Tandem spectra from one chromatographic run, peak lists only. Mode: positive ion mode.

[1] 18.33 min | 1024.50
Dominant, >50%: 518.2877, 623.1078, 676.4108, 690.4066, 972.1579, 1001.9240, 1005.4777, 1007.4478, 1008.5283, 1010.9337, 1016.6237, 1017.5795, 1017.6727, 1019.4711

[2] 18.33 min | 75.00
Dominant, >50%: 59.0487
Major, 15-50%: 53.0017, 69.0427
Minor, 4-15%: 51.0209, 53.0380, 55.0545, 56.0500, 60.0450, 61.0296, 65.0370, 70.0458, 70.0643, 72.0414, 72.0802

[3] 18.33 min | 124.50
Dominant, >50%: 118.0847
Major, 15-50%: 58.0650, 59.0487, 65.0382, 72.0803, 73.0636, 77.0390, 91.0542, 119.0878, 121.0278
Minor, 4-15%: 59.0716, 89.0579, 108.0792, 122.0940

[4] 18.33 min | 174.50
Dominant, >50%: 149.0215, 158.1534
Major, 15-50%: 59.0480, 73.0637, 77.0377, 91.0535, 93.0664, 102.0905, 133.0660, 135.0429, 135.1026, 150.0274, 158.0951, 162.1122

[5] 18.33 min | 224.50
Dominant, >50%: 149.0243, 205.1604
Major, 15-50%: 57.0695, 93.0706, 133.1004, 145.1020, 159.0663, 165.0567, 177.1266, 179.1111, 209.1555, 217.1089, 219.1760, 220.1818

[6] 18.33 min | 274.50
Dominant, >50%: 149.0222
Minor, 4-15%: 57.0704, 150.0251, 205.0851, 256.2990
Trace, <4%: 121.0283, 133.0943, 158.1910, 186.2195, 191.0868, 201.0471, 269.2095, 270.2792, 270.3148

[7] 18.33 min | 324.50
Dominant, >50%: 147.0812, 291.2516, 304.2996
Major, 15-50%: 112.8958, 133.0882, 151.0965, 163.0763, 261.1866, 279.1976, 292.2556, 301.1403, 309.2294, 313.2314, 317.2182

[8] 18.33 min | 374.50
Dominant, >50%: 133.0860, 149.0225, 163.0746, 335.2798
Major, 15-50%: 89.0577, 177.1149, 195.1251, 321.2392, 336.2812, 357.2762, 365.1393, 365.2751, 366.2868, 367.2212

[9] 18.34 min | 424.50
Dominant, >50%: 417.2622
Major, 15-50%: 89.0583, 133.0866, 177.1131, 283.1755, 375.2893, 393.2994, 401.2935, 407.2869, 409.2935, 411.2971, 412.3363, 418.2696, 419.2600

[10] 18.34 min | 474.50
Dominant, >50%: 461.2865
Major, 15-50%: 341.0163, 429.0865, 445.1161, 451.3186, 462.2877, 463.2847, 465.3517, 467.3557, 468.3610
Minor, 4-15%: 133.0849, 184.0730, 221.0828, 447.3499

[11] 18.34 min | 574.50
Dominant, >50%: 512.4158, 556.4266, 572.3712
Major, 15-50%: 133.0838, 227.1999, 489.3191, 495.3864, 513.4205, 539.3763, 557.4147, 560.3110, 561.3154, 571.3493, 572.4394

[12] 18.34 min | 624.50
Dominant, >50%: 355.0711, 556.4464, 610.1882, 611.1898, 621.3721
Major, 15-50%: 221.0847, 227.2013, 533.3507, 557.4415, 583.4092, 600.4672, 601.4568, 605.3853, 612.1795

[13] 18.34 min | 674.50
Dominant, >50%: 600.4699, 664.4604, 665.3923
Major, 15-50%: 577.3735, 601.4717, 651.2627, 651.4125, 657.3401, 666.4005, 667.3958
Minor, 4-15%: 429.0913, 621.3977, 667.4895, 668.4136

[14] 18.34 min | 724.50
Dominant, >50%: 708.4888
Major, 15-50%: 644.4926, 709.4908, 710.4943
Minor, 4-15%: 133.0849, 621.3972, 645.5031, 665.4169, 691.4650, 692.4737, 709.4079, 712.4624, 715.4724
Trace, <4%: 622.3919

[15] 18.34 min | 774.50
Dominant, >50%: 752.5144, 753.5150
Major, 15-50%: 754.5120
Minor, 4-15%: 665.4182, 688.5151, 689.5228, 709.4429, 735.4872, 736.4904, 756.4422, 758.2289, 759.2101, 760.2160, 769.4763

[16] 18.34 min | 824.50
Dominant, >50%: 817.4766
Major, 15-50%: 818.4756, 819.4674
Minor, 4-15%: 709.4393, 732.5451, 733.5639, 753.4602, 804.5531, 806.5677, 808.4932, 811.5116, 812.5128, 820.4729, 821.5591

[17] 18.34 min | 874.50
Dominant, >50%: 861.4949
Major, 15-50%: 776.5689, 862.5026, 863.5146, 864.5067, 865.5541, 869.5694
Minor, 4-15%: 616.1823, 736.3553, 858.4200, 858.5435, 867.5671, 871.4792, 872.5184

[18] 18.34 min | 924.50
Dominant, >50%: 905.5309
Major, 15-50%: 754.3118, 768.3154, 874.2177, 904.3810, 906.2557, 906.5207, 907.4812, 907.5679, 908.5157, 910.4701, 911.5481, 918.4738, 922.0024

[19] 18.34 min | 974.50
Dominant, >50%: 678.4180, 680.3945, 902.2012, 922.1411, 946.1879, 951.5031, 954.6088, 956.1464, 957.5337, 962.8937, 963.4547, 966.5168, 972.0128, 974.4970

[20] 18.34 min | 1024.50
Dominant, >50%: 1001.5358, 1002.5172, 1003.4624, 1004.3215, 1004.5364, 1013.6234, 1015.5056, 1016.4373, 1018.5656, 1021.5989
Major, 15-50%: 721.4393, 1006.7796, 1010.8804, 1022.6322

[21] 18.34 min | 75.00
Dominant, >50%: 59.0492
Major, 15-50%: 69.0428
Minor, 4-15%: 53.0008, 53.0383, 56.0493, 58.0659, 60.0497, 60.0800, 61.0294, 67.0550, 70.0628, 72.0409, 72.0791, 73.0633

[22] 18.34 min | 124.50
Dominant, >50%: 58.0660, 118.0876
Major, 15-50%: 59.0496, 59.0732, 65.0393, 72.0817, 73.0664, 108.0812, 121.0303, 122.0974
Minor, 4-15%: 77.0391, 79.0573, 93.0579, 114.0940

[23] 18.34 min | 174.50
Dominant, >50%: 149.0226, 158.1528
Major, 15-50%: 73.0637, 135.0445, 135.1000, 151.1087, 157.0922, 159.1536, 162.1164, 163.0359
Minor, 4-15%: 102.0913, 105.0333, 133.0635, 170.0954

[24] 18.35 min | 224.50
Dominant, >50%: 149.0229, 205.1591
Major, 15-50%: 57.0682, 93.0677, 159.0651, 165.0546, 193.1237, 203.1418, 206.1674, 207.1696, 214.0896, 217.1077, 219.1747, 220.1827

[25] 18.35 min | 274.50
Dominant, >50%: 149.0214
Minor, 4-15%: 57.0694, 150.0253, 205.0840, 247.2266, 256.2975, 270.2780, 270.3113
Trace, <4%: 121.0268, 191.0827, 221.1173, 251.1938, 253.2127, 257.1842

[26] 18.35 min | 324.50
Dominant, >50%: 147.0792, 291.2502, 304.2979
Major, 15-50%: 89.0586, 91.0535, 133.0891, 151.0964, 163.0736, 277.2171, 279.1985, 301.1393, 305.3011, 309.2177, 313.2317

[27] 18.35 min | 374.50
Dominant, >50%: 163.0760, 335.2800
Major, 15-50%: 89.0602, 129.0559, 133.0866, 149.0225, 195.1215, 229.2179, 336.2847, 351.2485, 357.2761, 365.1342, 365.2738, 367.2876

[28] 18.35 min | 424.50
Dominant, >50%: 417.2614
Major, 15-50%: 89.0583, 133.0845, 177.1135, 283.1789, 357.2795, 385.2994, 401.2873, 403.2835, 407.2788, 409.2817, 412.3170, 418.2672, 419.2679

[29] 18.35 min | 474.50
Dominant, >50%: 461.2837, 467.3563
Major, 15-50%: 133.0857, 184.0715, 341.0161, 429.0935, 429.3301, 445.1192, 446.1163, 462.2900, 463.3003, 465.3517, 468.3655
Minor, 4-15%: 279.2299

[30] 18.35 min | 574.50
Dominant, >50%: 227.1991, 512.4106, 556.4276, 560.3114, 561.3050, 571.3394, 572.3691, 572.4339
Major, 15-50%: 489.3158, 495.3841, 539.3772, 551.3499, 555.3868, 565.3407

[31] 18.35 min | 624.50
Dominant, >50%: 355.0706, 556.4438, 610.1829, 621.3646
Major, 15-50%: 227.2004, 533.3541, 539.4222, 557.4475, 600.4562, 601.4419, 611.1855, 612.1836, 613.1854, 622.3698

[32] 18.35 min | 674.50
Dominant, >50%: 600.4685, 664.4604
Major, 15-50%: 577.3657, 601.4622, 621.3966, 647.4337, 651.2580, 665.3933, 665.4568, 666.3975, 667.4004, 671.4616
Minor, 4-15%: 429.0844, 653.2593

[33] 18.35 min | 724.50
Dominant, >50%: 708.4875
Major, 15-50%: 644.4924, 709.4893, 710.4965
Minor, 4-15%: 133.0838, 277.2148, 621.3983, 645.4997, 665.4194, 691.4604, 692.4630, 701.3672
Trace, <4%: 711.4940, 713.4310

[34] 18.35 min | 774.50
Dominant, >50%: 752.5150, 753.5146
Major, 15-50%: 688.5153, 754.5167
Minor, 4-15%: 689.5233, 735.4872, 758.2287, 759.2174, 760.2200
Trace, <4%: 133.0851, 736.4942, 755.5347, 761.2023, 768.4846

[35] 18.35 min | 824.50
Dominant, >50%: 817.4771, 818.4758
Major, 15-50%: 732.5505, 811.5377, 819.4773
Minor, 4-15%: 709.4456, 733.5442, 753.4956, 802.3314, 805.5320, 806.5371, 812.5143, 815.5256, 820.4706

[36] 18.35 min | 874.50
Dominant, >50%: 861.5002, 862.4950
Major, 15-50%: 776.5860, 864.4969
Minor, 4-15%: 662.4185, 777.5774, 820.5952, 851.4889, 853.5383, 856.5474, 863.5228, 871.3961, 871.5069, 872.5428

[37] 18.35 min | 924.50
Dominant, >50%: 806.2993, 870.2560, 905.5351, 906.5119, 906.5498, 907.2250, 907.5512, 922.0140
Major, 15-50%: 518.3015, 694.3754, 824.2564, 901.4828, 906.2695, 919.0002

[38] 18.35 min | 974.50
Dominant, >50%: 694.3560, 822.3438, 916.1971, 950.5115, 955.3840, 956.1698, 957.1353, 962.4336, 962.6479, 965.2835, 966.6398, 967.5181, 967.6499, 968.4947

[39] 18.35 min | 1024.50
Dominant, >50%: 1001.1822, 1001.8123, 1004.9617, 1005.6467, 1011.3874, 1011.4925, 1016.6020, 1020.9086, 1022.1273
Major, 15-50%: 944.1685, 1001.6246, 1003.7065, 1014.6686, 1018.6193

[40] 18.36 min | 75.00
Dominant, >50%: 59.0489
Major, 15-50%: 53.0019, 61.0296, 69.0428, 72.0779
Minor, 4-15%: 51.0223, 53.0393, 55.0537, 60.0801, 65.0390, 70.0641, 72.0437, 73.0612
Trace, <4%: 52.0349

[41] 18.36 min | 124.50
Dominant, >50%: 58.0659, 118.0874
Major, 15-50%: 59.0499, 59.0726, 65.0401, 72.0810, 73.0647, 79.0535, 121.0300
Minor, 4-15%: 93.0560, 108.0800, 109.0121, 115.0565, 122.0949

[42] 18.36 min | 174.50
Dominant, >50%: 149.0227, 158.1535
Major, 15-50%: 73.0657, 91.0542, 93.0700, 135.0443, 135.1080, 150.0267, 151.1086, 156.0798, 157.0956, 158.0957, 159.0719, 162.1143

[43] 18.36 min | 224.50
Dominant, >50%: 149.0218, 205.1581
Major, 15-50%: 91.0530, 145.0992, 159.0624, 165.0546, 173.0853, 177.0553, 204.1375, 206.1631, 214.0914, 217.1936, 219.1750, 220.1833

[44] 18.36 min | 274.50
Dominant, >50%: 149.0237
Major, 15-50%: 150.0269
Minor, 4-15%: 57.0698, 205.0858, 256.2993, 270.3159
Trace, <4%: 121.0283, 133.1012, 201.0488, 247.2268, 251.1998, 253.2171, 257.1836, 270.2773

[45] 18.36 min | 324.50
Dominant, >50%: 147.0797, 291.2557, 304.3040
Major, 15-50%: 89.0598, 91.0539, 133.0909, 151.0979, 163.0758, 279.2031, 292.2588, 311.2465, 313.2399, 317.1138, 317.2162

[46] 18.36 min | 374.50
Dominant, >50%: 149.0232, 163.0774, 335.2805
Major, 15-50%: 89.0598, 133.0860, 195.1242, 239.1530, 321.2442, 336.2835, 355.0688, 357.2729, 363.2570, 365.1402, 365.2779

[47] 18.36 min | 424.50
Dominant, >50%: 417.2605
Major, 15-50%: 89.0601, 133.0868, 185.1175, 283.1763, 375.2890, 393.2959, 401.2865, 403.2878, 411.2997, 412.3387, 415.2874, 418.2657, 419.2556

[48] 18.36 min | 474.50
Dominant, >50%: 461.2875, 467.3593
Major, 15-50%: 341.0175, 429.0866, 445.1194, 459.2693, 462.2938, 465.3581
Minor, 4-15%: 184.0716, 342.0215, 446.1189, 447.3475, 462.1472, 468.3629

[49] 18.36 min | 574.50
Dominant, >50%: 227.2007, 512.4131, 539.3760, 556.4313, 560.3063, 561.3104, 571.3386, 572.3682
Major, 15-50%: 550.3452, 551.3303, 555.3705, 557.4169, 563.3289, 572.4227

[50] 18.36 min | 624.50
Dominant, >50%: 355.0704, 556.4417, 610.1843, 611.1853, 621.3660
Major, 15-50%: 227.2026, 356.0715, 533.3462, 557.4413, 600.4611, 601.4529, 612.1871, 616.1907, 622.3687

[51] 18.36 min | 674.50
Dominant, >50%: 600.4703, 664.4630, 665.4568
Major, 15-50%: 577.3727, 601.4733, 647.4408, 651.2646, 666.4529
Minor, 4-15%: 133.0870, 341.0197, 429.0884, 578.3748, 621.4008, 671.4503

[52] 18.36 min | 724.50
Dominant, >50%: 708.4933, 709.4976
Major, 15-50%: 644.4948
Minor, 4-15%: 133.0864, 277.2209, 621.4007, 645.5048, 665.4256, 691.4667, 710.4968, 715.4803
Trace, <4%: 177.1133, 622.3997, 711.4355

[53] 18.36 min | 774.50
Dominant, >50%: 752.5191
Major, 15-50%: 753.5229, 754.5137
Minor, 4-15%: 133.0858, 277.2191, 688.5212, 689.5279, 709.4495, 735.4963, 736.4926, 757.4627, 758.2195, 760.2292, 768.4910

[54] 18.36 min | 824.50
Dominant, >50%: 817.4770, 818.4822
Major, 15-50%: 732.5482, 811.5369, 812.5104, 819.4799
Minor, 4-15%: 709.4575, 733.5507, 801.4386, 809.3910, 813.5118, 819.5529, 820.4844, 821.3804

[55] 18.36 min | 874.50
Dominant, >50%: 861.4935, 862.4940
Major, 15-50%: 776.5711, 797.4936, 853.3578, 856.5724, 859.3824, 859.5481, 863.4684, 863.5089, 864.5356, 865.4790, 868.4605
Minor, 4-15%: 863.0129

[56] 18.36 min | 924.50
Dominant, >50%: 905.5251
Major, 15-50%: 692.3776, 694.3677, 750.3277, 901.4745, 906.5455, 907.5589, 908.3085, 912.5216, 915.4178, 918.5701, 922.0183, 922.4855, 922.9958

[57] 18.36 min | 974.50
Dominant, >50%: 694.3850, 902.1802, 950.4580, 952.8716, 953.4558, 953.5483, 955.4512, 957.5156, 958.1478, 960.6296, 962.6091, 964.3085, 965.5206, 968.6089

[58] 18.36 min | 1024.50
Dominant, >50%: 960.1351, 960.1783, 1003.4514, 1006.5796, 1006.7839, 1017.6671, 1019.6187
Major, 15-50%: 702.4071, 854.2689, 984.9520, 999.2931, 1008.3314, 1012.4073, 1016.5951

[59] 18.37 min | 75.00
Dominant, >50%: 59.0507
Minor, 4-15%: 53.0025, 53.0408, 60.0488, 60.0826, 61.0289, 69.0458, 70.0650
Trace, <4%: 53.9961, 56.0484, 60.0631, 72.0462, 72.0819

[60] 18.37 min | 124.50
Dominant, >50%: 58.0651, 118.0858
Major, 15-50%: 59.0493, 59.0729, 65.0397, 73.0652, 108.0818, 114.0900, 121.0303, 122.0982
Minor, 4-15%: 72.0813, 77.0382, 79.0553, 109.0756

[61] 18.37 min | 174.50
Dominant, >50%: 149.0252, 158.1530
Major, 15-50%: 73.0658, 91.0533, 107.0473, 121.1001, 133.0657, 135.0448, 135.1024, 136.0445, 156.0824, 157.0948, 158.0960, 170.0958

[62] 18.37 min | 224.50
Dominant, >50%: 149.0223, 205.1565
Major, 15-50%: 57.0688, 77.0382, 91.0527, 133.0985, 159.0639, 177.0547, 177.1259, 206.1610, 207.1711, 217.1068, 220.1797, 221.1405

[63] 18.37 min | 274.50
Dominant, >50%: 149.0243
Minor, 4-15%: 57.0693, 150.0263, 205.0885, 256.3002
Trace, <4%: 107.0725, 121.0280, 201.0474, 247.2320, 257.1891, 269.2119, 270.2842, 270.3177, 271.2220

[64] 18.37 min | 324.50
Dominant, >50%: 147.0809, 291.2529, 304.3003
Major, 15-50%: 89.0598, 112.8955, 133.0874, 151.0970, 277.2148, 292.2572, 295.2242, 313.2390, 317.1169, 317.2174, 321.1999

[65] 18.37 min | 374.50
Dominant, >50%: 335.2783
Major, 15-50%: 89.0596, 133.0843, 149.0240, 163.0753, 195.1210, 239.1480, 336.2845, 355.2291, 357.2668, 363.2496, 365.1373
Minor, 4-15%: 355.0699, 365.2718

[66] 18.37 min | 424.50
Dominant, >50%: 417.2598
Major, 15-50%: 133.0837, 177.1141, 279.2292, 283.1718, 401.1994, 401.2856, 409.2891, 411.3027, 412.3313, 414.2982, 418.2628
Minor, 4-15%: 357.2763, 375.2930

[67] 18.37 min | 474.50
Dominant, >50%: 461.2910
Major, 15-50%: 341.0208, 429.0938, 445.1232, 462.2942, 465.3562, 467.3589, 468.3686
Minor, 4-15%: 133.0894, 437.3304, 455.3275, 463.2867, 463.3414, 467.3014

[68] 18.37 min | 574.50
Dominant, >50%: 512.4139, 539.3728, 556.4340, 560.3101, 561.3237, 571.3384, 572.3694
Major, 15-50%: 227.2010, 555.3540, 557.3878, 562.3261, 563.3353, 565.3359, 572.4426

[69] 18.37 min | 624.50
Dominant, >50%: 355.0681, 556.4382, 610.1820, 611.1885, 621.3599
Major, 15-50%: 227.1996, 357.0643, 533.3445, 557.4449, 583.4132, 600.4518, 612.1848, 616.1835, 622.3697

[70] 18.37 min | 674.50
Dominant, >50%: 664.4648
Major, 15-50%: 600.4707, 665.4672, 666.4503
Minor, 4-15%: 177.1142, 429.0892, 577.3752, 583.4399, 601.4708, 621.3927, 647.4413, 648.4455, 651.2660, 665.3871

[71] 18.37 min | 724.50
Dominant, >50%: 708.4950, 709.4957
Major, 15-50%: 710.4880
Minor, 4-15%: 621.3927, 622.3991, 644.4974, 691.4567, 692.4694, 701.4039, 713.4521
Trace, <4%: 133.0870, 277.2126, 645.4910, 665.4281

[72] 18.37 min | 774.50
Dominant, >50%: 752.5212, 753.5215
Major, 15-50%: 754.5266
Minor, 4-15%: 277.2187, 688.5237, 689.5283, 709.4529, 735.4940, 736.4993, 758.2307, 759.2368
Trace, <4%: 133.0865, 757.4784, 760.2387

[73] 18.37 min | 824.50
Dominant, >50%: 817.4728
Major, 15-50%: 732.5532, 811.5175, 812.5201, 818.4766, 819.4836
Minor, 4-15%: 733.5492, 801.4688, 803.5014, 806.5159, 811.3438, 813.4993, 816.6921, 820.5942

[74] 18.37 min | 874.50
Dominant, >50%: 861.4957, 862.4890
Major, 15-50%: 851.4525, 854.4506, 857.5403, 859.4279, 867.4528
Minor, 4-15%: 676.3950, 776.5663, 797.4976, 856.4589, 859.5274, 860.5007, 866.5276

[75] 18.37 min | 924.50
Dominant, >50%: 905.5002, 913.4988, 921.5071, 922.0137
Major, 15-50%: 694.3785, 798.3044, 820.6075, 901.4341, 903.5143, 906.4568, 908.3882, 908.5542, 909.2653, 911.3691

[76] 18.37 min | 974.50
Dominant, >50%: 768.3082, 846.2676, 900.2139, 902.2015, 952.5667, 957.0504, 958.1471, 960.4182, 971.5358, 972.1259
Major, 15-50%: 560.3171, 961.5665, 962.1647, 963.0692

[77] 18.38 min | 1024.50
Dominant, >50%: 1004.5590, 1005.3886, 1008.6174, 1011.5114
Major, 15-50%: 942.1603, 958.1319, 1007.6050, 1011.6720, 1013.6080, 1016.6293, 1016.7437, 1017.4869, 1020.0246, 1022.6412

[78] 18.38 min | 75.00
Dominant, >50%: 59.0503
Major, 15-50%: 69.0450
Minor, 4-15%: 50.0145, 51.0233, 53.0021, 53.0382, 55.0542, 58.0643, 60.0493, 60.0820, 61.0300, 70.0648, 72.0799, 73.0642

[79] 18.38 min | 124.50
Dominant, >50%: 118.0857
Major, 15-50%: 58.0639, 59.0487, 65.0378, 72.0802, 73.0639, 114.0914, 121.0295
Minor, 4-15%: 59.0709, 77.0391, 91.0535, 93.0610, 108.0822, 122.0960

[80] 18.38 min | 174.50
Dominant, >50%: 149.0226, 158.1527
Major, 15-50%: 73.0658, 105.0700, 107.0513, 117.0651, 135.0444, 135.1052, 151.1136, 157.0949, 158.0918, 162.1096, 163.1217, 169.0728

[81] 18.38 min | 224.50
Dominant, >50%: 149.0248, 205.1578
Major, 15-50%: 121.0302, 129.0704, 133.0968, 159.0682, 165.0563, 171.1036, 177.0539, 199.1690, 207.1641, 215.1449, 217.1060
Minor, 4-15%: 93.0700

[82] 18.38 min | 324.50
Dominant, >50%: 147.0795, 291.2525, 304.3010
Major, 15-50%: 89.0582, 91.0544, 112.8954, 133.0876, 151.0953, 163.0760, 292.2539, 307.2504, 313.2361, 317.1122, 317.2113

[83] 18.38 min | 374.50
Dominant, >50%: 335.2792
Major, 15-50%: 89.0579, 133.0849, 149.0225, 163.0750, 177.1141, 195.1227, 239.1472, 336.2803, 357.2628, 365.1409, 365.2809
Minor, 4-15%: 147.0718, 355.0669

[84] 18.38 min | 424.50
Dominant, >50%: 417.2628
Major, 15-50%: 89.0582, 133.0850, 177.1132, 279.2284, 283.1779, 357.2671, 391.2895, 401.1880, 401.2878, 407.2849, 409.2991, 411.3070, 418.2665

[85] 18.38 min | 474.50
Dominant, >50%: 461.2869
Major, 15-50%: 133.0864, 341.0173, 429.0928, 445.1190, 451.3146, 462.2998, 463.3029, 465.3502, 467.2824, 467.3568, 468.3586
Minor, 4-15%: 147.0687, 464.3096

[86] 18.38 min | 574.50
Dominant, >50%: 227.2011, 512.4153, 539.3892, 556.4275, 560.3127, 561.3318, 571.3410, 572.3675
Major, 15-50%: 133.0863, 551.3557, 555.3524, 562.3403, 563.3372, 565.3372

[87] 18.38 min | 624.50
Dominant, >50%: 355.0678, 556.4417, 610.1809, 611.1834, 612.1776, 621.3585
Major, 15-50%: 227.1989, 533.3411, 557.4482, 600.4430, 613.1830, 616.1623, 620.4359, 622.3708

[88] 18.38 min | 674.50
Dominant, >50%: 664.4659
Major, 15-50%: 600.4697, 647.4354, 665.4662
Minor, 4-15%: 133.0842, 277.2172, 577.3690, 601.4731, 621.3945, 648.4420, 665.3860, 666.3871, 666.4700, 671.4619

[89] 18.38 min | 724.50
Dominant, >50%: 708.4947, 709.4950
Major, 15-50%: 644.4940, 710.4926
Minor, 4-15%: 133.0870, 277.2191, 621.4028, 645.4952, 691.4655, 692.4797, 711.4902
Trace, <4%: 177.1128, 712.4611, 713.4505

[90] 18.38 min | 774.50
Dominant, >50%: 752.5168, 753.5167
Major, 15-50%: 754.5044
Minor, 4-15%: 688.5189, 735.4883, 755.4320, 755.5254, 758.2220, 759.2269, 765.3685, 768.4866
Trace, <4%: 133.0851, 736.4951, 751.4049

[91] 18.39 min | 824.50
Dominant, >50%: 817.4706
Major, 15-50%: 732.5452, 733.5534, 753.4752, 804.5515, 811.5162, 818.4791, 819.4773
Minor, 4-15%: 709.4500, 734.5659, 801.5043, 806.5806, 813.5250, 820.4786

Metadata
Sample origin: Homo sapiens
MS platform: TripleTOF 5600+
This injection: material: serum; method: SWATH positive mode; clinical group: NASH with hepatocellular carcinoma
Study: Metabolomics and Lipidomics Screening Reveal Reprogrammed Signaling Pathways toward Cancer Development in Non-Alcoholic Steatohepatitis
